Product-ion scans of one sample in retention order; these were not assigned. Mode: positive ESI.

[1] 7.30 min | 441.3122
108.054 45
109.066 43
109.103 49
109.876 41
111.083 35
123.114 38
133.099 39
149.128 40
151.140 37
153.054 100
181.050 39
182.051 34
190.000 39
198.017 34
222.044 42
231.158 39
245.170 43
245.889 41
307.116 39
322.215 39
335.293 40
383.246 39
384.248 77
422.291 68
422.328 42
423.291 37
439.245 37
441.315 39

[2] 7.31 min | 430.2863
90.978 23
91.939 21
121.085 19
126.972 24
129.066 20
133.092 17
133.927 19
151.118 22
162.070 16
170.108 21
172.108 15
181.076 20
181.988 17
186.959 17
203.034 22
206.146 21
250.087 22
250.109 15
276.119 25
287.155 18
318.168 44
324.227 20
341.161 15
364.263 21
374.225 16
398.268 15
427.380 24
430.287 100

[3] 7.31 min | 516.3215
93.067 17
109.060 19
119.046 21
139.148 18
151.076 23
160.069 21
165.128 24
175.111 32
202.126 45
209.771 18
210.752 21
211.062 23
248.127 48
266.141 46
267.142 29
288.110 20
293.115 18
314.877 19
317.168 40
344.183 25
346.187 18
357.212 18
404.204 21
422.072 19
456.300 63
457.317 24
514.511 20
516.328 100

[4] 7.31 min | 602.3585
97.027 39
147.125 42
164.032 40
173.078 56
176.142 46
177.110 50
184.894 41
201.125 65
219.141 71
223.138 39
245.113 45
246.153 43
274.149 72
292.150 100
292.169 66
325.231 40
343.201 40
366.233 63
370.199 65
417.236 43
431.236 41
490.228 44
506.031 43
521.394 65
542.344 47
543.359 94
547.306 40
561.321 40

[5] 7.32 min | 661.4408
99.087 22
161.078 19
186.092 24
199.918 16
215.097 16
236.154 17
301.213 23
331.204 17
332.214 17
349.226 16
351.174 16
371.148 16
378.275 21
397.255 15
466.731 18
471.296 15
475.297 19
487.309 20
495.248 17
495.275 31
551.338 19
552.328 16
563.364 20
576.355 23
619.434 19
659.423 18
659.472 20
661.444 100

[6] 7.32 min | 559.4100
145.048 18
184.091 17
210.077 22
242.856 16
249.046 18
269.227 22
283.132 15
290.317 18
294.210 14
301.209 67
302.211 36
319.150 23
321.227 16
359.141 16
444.240 15
447.283 19
453.717 16
469.720 18
473.350 27
474.376 25
478.226 15
478.435 16
508.335 14
517.329 15
518.786 20
542.344 14
557.431 16
559.411 100

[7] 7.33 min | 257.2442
61.991 66
97.065 81
104.904 63
107.084 80
128.921 51
145.092 69
166.080 81
169.090 86
170.098 68
172.108 54
173.117 58
173.985 100
175.066 68
184.116 92
185.130 73
186.122 75
189.022 53
192.873 64
196.109 69
197.104 75
198.124 54
200.101 51
202.145 100
211.131 88
212.139 69
215.094 73
231.104 59
255.186 69

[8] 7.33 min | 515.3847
95.084 13
97.068 10
121.971 12
131.100 12
143.071 10
175.963 11
184.115 11
187.172 10
200.104 10
202.964 11
234.136 13
239.234 15
240.240 10
257.245 28
259.253 10
265.144 11
274.096 13
287.168 12
289.209 12
383.726 10
395.263 10
413.233 13
468.125 12
471.776 11
503.215 10
512.346 11
513.414 12
515.388 100

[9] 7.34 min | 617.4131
130.131 15
166.104 12
182.079 12
188.088 13
225.893 12
231.137 12
237.158 14
251.126 11
272.112 10
301.215 15
316.957 12
374.236 16
385.252 11
391.311 11
402.330 15
469.366 13
503.299 10
512.333 13
521.314 11
527.367 12
543.685 12
560.262 10
571.516 13
574.217 12
585.340 11
598.278 13
615.103 12
617.422 100

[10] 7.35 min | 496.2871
125.130 7
158.994 7
175.027 7
180.060 8
185.116 8
188.886 7
189.176 9
204.148 7
216.179 9
217.885 7
226.899 7
243.151 10
251.155 8
277.805 9
288.773 9
306.203 9
315.184 8
326.812 7
331.931 8
334.922 10
360.841 8
384.143 8
420.267 8
424.205 7
427.146 7
432.941 7
441.372 10
496.293 100

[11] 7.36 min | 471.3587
106.071 7
132.100 8
136.071 10
147.117 7
161.023 7
162.045 9
174.882 8
175.108 8
186.090 7
193.147 8
200.096 10
201.051 9
201.198 10
219.139 10
227.154 10
239.139 10
250.064 21
279.101 7
288.164 8
306.123 20
307.123 8
312.248 7
314.217 9
342.140 7
362.188 43
451.316 7
452.476 8
471.364 100

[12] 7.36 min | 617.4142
80.005 49
140.068 62
158.964 49
177.142 44
184.886 100
200.857 49
203.117 66
207.073 49
223.137 46
233.148 41
234.082 49
240.962 47
250.887 46
256.807 49
303.902 58
304.114 42
333.149 52
336.351 44
339.285 51
376.200 44
409.153 46
425.292 44
430.088 43
468.246 52
575.421 54
613.914 49
614.422 81
615.478 70

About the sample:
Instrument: maXis
Preparation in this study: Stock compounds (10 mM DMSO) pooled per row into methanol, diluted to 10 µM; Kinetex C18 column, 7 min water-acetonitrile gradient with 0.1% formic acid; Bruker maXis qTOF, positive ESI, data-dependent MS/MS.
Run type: standard
Dose: 10 µM
Extract: methanol
Title: NIH Pharmacologically Active Library
